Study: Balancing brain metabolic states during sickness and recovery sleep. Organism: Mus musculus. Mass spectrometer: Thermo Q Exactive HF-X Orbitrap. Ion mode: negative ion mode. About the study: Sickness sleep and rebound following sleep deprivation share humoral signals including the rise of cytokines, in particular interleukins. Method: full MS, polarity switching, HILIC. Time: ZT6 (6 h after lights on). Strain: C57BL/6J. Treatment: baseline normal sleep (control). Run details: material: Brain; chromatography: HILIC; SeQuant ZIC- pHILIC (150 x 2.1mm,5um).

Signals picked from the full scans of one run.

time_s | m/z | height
277 | 293.1795 | 2.7e5
277 | 339.1996 | 2.3e5
277 | 235.9915 | 2.1e5
277 | 108.0453 | 1.8e5
277 | 357.1028 | 1.7e5
277 | 244.1188 | 1.5e5
277 | 353.1435 | 1.5e5
278 | 134.0491 | 2.6e6
278 | 219.1753 | 2.6e6
278 | 128.0352 | 1.7e6
278 | 171.0428 | 7.8e5
278 | 161.0625 | 7.4e5
278 | 123.0215 | 7.2e5
278 | 422.1885 | 5.5e5
278 | 195.0872 | 2.8e5
278 | 173.0398 | 2.8e5
278 | 139.0164 | 2.3e5
278 | 198.0618 | 2.0e5
278 | 415.1009 | 1.8e5
278 | 346.1539 | 1.7e5
278 | 174.9565 | 1.7e5
278 | 198.9702 | 1.5e5
279 | 138.0194 | 3.6e6
279 | 143.1076 | 3.2e6
279 | 135.9448 | 1.5e6
279 | 105.9698 | 7.9e5
279 | 238.0435 | 4.8e5
279 | 270.1226 | 1.4e5
279 | 170.1015 | 1.4e5
281 | 73.0294 | 1.9e6
281 | 68.0141 | 1.5e5
281 | 149.0466 | 1.4e5
282 | 135.0538 | 1.1e6
282 | 124.9913 | 3.3e5
283 | 107.0362 | 8.5e5
283 | 91.0301 | 5.9e5
283 | 132.0566 | 5.0e5
283 | 82.0410 | 4.8e5
283 | 163.0625 | 4.5e5
283 | 136.0514 | 4.0e5
